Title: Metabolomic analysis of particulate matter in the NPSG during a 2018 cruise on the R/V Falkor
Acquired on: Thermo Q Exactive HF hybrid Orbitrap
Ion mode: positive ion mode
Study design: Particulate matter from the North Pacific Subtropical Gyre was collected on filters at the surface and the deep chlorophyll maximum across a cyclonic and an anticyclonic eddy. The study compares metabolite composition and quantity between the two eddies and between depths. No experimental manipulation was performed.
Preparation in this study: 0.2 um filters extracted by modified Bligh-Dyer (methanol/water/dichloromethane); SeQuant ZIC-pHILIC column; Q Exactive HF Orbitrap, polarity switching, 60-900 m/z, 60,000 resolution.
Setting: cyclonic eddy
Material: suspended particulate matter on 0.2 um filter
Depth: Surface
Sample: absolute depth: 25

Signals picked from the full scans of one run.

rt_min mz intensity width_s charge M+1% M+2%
12.07 261.133 5.0e4 217 - - -
12.07 122.547 3.8e4 6 - - -
12.09 239.022 4.5e4 145 - - -
12.09 110.105 3.0e4 16 - - -
12.11 376.197 3.9e4 22 - - -
12.11 244.191 3.8e4 45 - - -
12.11 154.948 3.6e4 46 - - -
12.11 286.165 3.1e4 11 - - -
12.12 284.927 9.3e4 91 - - -
12.12 140.004 4.7e4 162 - - -
12.12 157.029 3.8e4 84 - - -
12.12 245.935 3.5e4 36 - - -
12.12 130.967 3.1e4 8 - - -
12.14 357.098 1.2e5 89 - - -
12.14 155.982 9.9e4 155 - - -
12.14 178.963 5.5e4 116 - - -
12.14 158.015 5.2e4 148 - - -
12.14 105.954 3.5e4 6 - - -
12.14 107.050 3.4e4 15 - - -
12.14 450.271 3.4e4 13 - - -
12.14 272.150 3.1e4 18 - - -
12.15 216.123 3.5e4 7 - - -
12.15 249.185 3.3e4 26 - - -
12.15 295.190 3.1e4 13 - - -
12.17 224.128 4.0e4 72 - - -
12.17 222.149 3.3e4 6 - - -
12.18 237.987 1.0e5 146 - - -
12.18 220.920 7.4e4 117 - - -
12.18 239.985 5.0e4 50 - - -
12.18 182.024 3.8e4 11 - - -
12.18 226.107 3.3e4 11 - - -
12.18 243.207 3.1e4 7 - - -
12.20 422.239 3.1e4 13 - - -
12.20 97.102 3.1e4 13 - - -
12.21 261.946 4.3e4 77 - - -
12.21 202.108 3.9e4 63 - - -
12.21 199.181 3.7e4 25 - - -
12.21 344.207 3.3e4 6 - - -
12.21 275.149 3.2e4 10 - - -
12.21 145.086 3.0e4 7 - - -
12.23 219.989 1.1e5 166 - - -
12.23 182.045 3.7e4 31 - - -
12.23 111.040 3.7e4 30 - - -
12.23 166.071 3.5e4 17 - - -
12.23 310.186 3.5e4 27 - - -
12.23 228.159 3.4e4 23 - - -
12.24 197.009 1.2e5 167 - - -
12.24 368.897 4.2e4 31 - - -
12.24 232.191 4.1e4 118 - - -
12.26 244.935 1.2e5 165 - - -
12.26 84.012 9.9e4 197 - - -
12.26 218.955 4.4e4 104 - - -
12.26 299.185 3.5e4 20 - - -
12.26 277.199 3.4e4 13 - - -
12.28 191.107 4.4e4 152 - - -
12.28 318.228 3.6e4 11 - - -
12.31 292.908 3.0e5 4 - - -
12.31 101.071 2.8e5 6 - - -
12.31 98.072 2.8e5 4 - - -
12.31 64.016 2.6e5 4 - - -
12.31 113.071 2.2e5 4 - - -
12.31 127.087 2.2e5 4 - - -
12.31 140.082 2.1e5 4 - - -
12.31 131.082 2.0e5 4 - - -
12.31 202.922 1.7e5 18 - - -
12.31 126.066 1.7e5 7 - - -
12.31 109.076 1.6e5 4 - - -
12.31 162.929 1.3e5 25 - - -
12.31 96.958 1.3e5 104 - - -
12.31 122.072 1.1e5 6 - - -
12.31 268.893 9.5e4 5 - - -
12.31 166.098 7.4e4 115 - - -
12.31 105.066 7.3e4 8 - - -
12.31 152.082 6.9e4 74 - - -
12.31 139.087 6.6e4 16 - - -
12.31 147.076 6.3e4 7 - - -
12.31 112.051 6.2e4 201 - - -
12.31 165.114 6.2e4 36 - - -
12.31 138.055 6.0e4 20 - - -
12.31 136.950 5.8e4 22 - - -
12.31 267.121 5.0e4 104 - - -
12.31 203.956 4.0e4 5 - - -
12.31 237.112 3.8e4 22 - - -
12.31 88.051 3.6e4 8 - - -
12.34 195.974 6.8e4 150 - - -
12.34 238.988 3.8e4 63 - - -
12.34 105.954 3.8e4 10 - - -
12.34 378.249 3.8e4 29 - - -
12.37 192.102 3.2e4 52 - - -
12.37 284.295 3.2e4 16 - - -
12.38 260.912 6.0e4 98 - - -
12.38 302.925 5.5e4 139 - - -
12.38 143.030 3.0e4 7 - - -
12.40 272.185 3.3e4 21 - - -
12.41 151.035 9.4e4 198 - - -
12.41 127.112 5.0e4 207 - - -
12.41 227.091 4.1e4 38 - - -
12.41 139.086 4.0e4 19 - - -
12.41 317.159 3.1e4 19 - - -
12.41 286.165 3.1e4 7 - - -
